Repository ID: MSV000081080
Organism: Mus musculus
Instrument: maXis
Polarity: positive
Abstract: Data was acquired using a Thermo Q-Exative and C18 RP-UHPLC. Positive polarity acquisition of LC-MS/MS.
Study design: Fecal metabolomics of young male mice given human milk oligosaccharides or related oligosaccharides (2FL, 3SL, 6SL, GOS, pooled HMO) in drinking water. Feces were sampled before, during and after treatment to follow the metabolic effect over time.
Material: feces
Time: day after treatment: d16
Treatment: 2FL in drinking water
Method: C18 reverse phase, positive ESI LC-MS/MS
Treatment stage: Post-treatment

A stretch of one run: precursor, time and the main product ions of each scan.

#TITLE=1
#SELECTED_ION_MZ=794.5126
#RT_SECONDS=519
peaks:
99.0784 ... 27
109.0867 ... 24
119.0716 ... 21
131.0692 ... 24
157.1219 ... 22
175.1297 ... 23
191.0934 ... 24
377.1990 ... 21
390.2635 ... 21
463.2513 ... 22
765.5052 ... 22
792.1618 ... 31
792.5124 ... 24
794.5109 ... 999

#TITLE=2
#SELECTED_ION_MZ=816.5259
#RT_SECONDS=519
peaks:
118.0931 ... 27
175.1317 ... 40
215.1659 ... 28
247.1484 ... 33
313.1991 ... 29
333.1501 ... 27
623.3730 ... 26
681.4318 ... 28
739.4468 ... 26
740.4473 ... 28
783.4700 ... 32
787.5316 ... 35
788.5184 ... 35
816.5273 ... 999

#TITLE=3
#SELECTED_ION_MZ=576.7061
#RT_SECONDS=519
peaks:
99.0819 ... 106
115.0773 ... 111
117.0895 ... 107
301.1406 ... 140
373.2377 ... 142
389.2482 ... 120
403.2191 ... 128
447.2862 ... 117
505.3300 ... 131
563.3738 ... 110
574.0093 ... 117
574.2713 ... 113
574.6715 ... 110
576.7034 ... 999

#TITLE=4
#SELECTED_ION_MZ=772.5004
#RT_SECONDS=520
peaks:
87.0576 ... 16
115.0739 ... 24
117.0903 ... 24
157.1222 ... 21
176.1329 ... 16
233.1750 ... 22
361.1862 ... 18
389.2485 ... 20
419.2188 ... 22
563.3680 ... 22
743.5047 ... 19
743.9972 ... 16
744.4877 ... 20
772.4997 ... 999

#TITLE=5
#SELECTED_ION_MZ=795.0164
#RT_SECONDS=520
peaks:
117.0889 ... 21
175.1331 ... 41
186.1266 ... 20
223.1144 ... 20
291.1434 ... 19
429.2421 ... 20
522.3554 ... 19
621.4166 ... 36
691.3973 ... 20
757.5256 ... 23
766.0013 ... 25
791.8164 ... 26
793.5123 ... 20
795.0159 ... 999

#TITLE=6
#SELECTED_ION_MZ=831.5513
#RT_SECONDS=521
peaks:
94.0675 ... 45
157.1062 ... 45
172.1142 ... 43
175.1335 ... 67
213.1472 ... 39
273.1836 ... 43
389.2396 ... 65
443.2760 ... 53
447.2913 ... 48
661.4452 ... 43
803.3544 ... 40
828.5048 ... 70
830.0443 ... 40
831.5472 ... 999

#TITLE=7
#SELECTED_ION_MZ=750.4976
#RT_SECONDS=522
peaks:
115.0770 ... 17
117.0899 ... 24
389.2535 ... 20
433.2419 ... 19
491.2855 ... 24
549.3265 ... 13
607.3734 ... 17
721.4883 ... 23
722.4968 ... 18
747.4860 ... 23
747.8239 ... 85
748.1586 ... 38
748.4922 ... 25
750.4963 ... 999

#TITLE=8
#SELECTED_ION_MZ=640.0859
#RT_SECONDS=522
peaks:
108.0869 ... 156
116.0813 ... 156
173.0827 ... 364
240.1575 ... 152
327.2304 ... 203
433.2477 ... 217
447.2988 ... 189
521.2948 ... 152
553.3079 ... 169
580.7287 ... 221
598.9101 ... 167
637.4020 ... 213
637.7246 ... 207
640.0814 ... 999

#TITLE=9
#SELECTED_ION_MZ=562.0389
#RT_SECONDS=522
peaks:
89.0604 ... 182
133.0952 ... 199
184.8898 ... 216
224.9531 ... 213
284.8116 ... 175
315.2203 ... 216
322.7044 ... 187
373.7372 ... 180
389.2506 ... 216
403.2263 ... 177
421.2332 ... 194
556.8112 ... 187
560.4415 ... 232
562.0320 ... 999

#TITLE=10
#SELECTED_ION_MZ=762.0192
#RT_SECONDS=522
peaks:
115.0785 ... 652
117.0913 ... 858
147.0662 ... 461
343.1771 ... 500
389.2549 ... 500
419.2351 ... 939
447.2967 ... 505
535.3072 ... 700
593.3480 ... 999
594.3480 ... 461
651.3950 ... 956
692.9646 ... 510
709.4418 ... 467
759.9006 ... 478

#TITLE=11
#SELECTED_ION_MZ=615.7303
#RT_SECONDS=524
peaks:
89.0642 ... 156
117.0881 ... 203
231.1345 ... 165
233.1771 ... 189
345.2434 ... 158
366.2126 ... 154
381.7471 ... 145
389.2272 ... 148
476.2888 ... 194
520.3344 ... 154
582.3879 ... 147
596.7262 ... 196
605.3988 ... 159
615.7339 ... 999

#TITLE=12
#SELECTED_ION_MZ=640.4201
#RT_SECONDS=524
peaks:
220.0252 ... 94
331.2075 ... 85
349.1959 ... 90
389.2536 ... 149
390.2647 ... 122
393.2152 ... 155
596.3982 ... 88
608.4156 ... 105
615.7316 ... 132
636.3958 ... 88
637.3957 ... 105
637.7192 ... 110
638.4048 ... 88
640.4224 ... 999
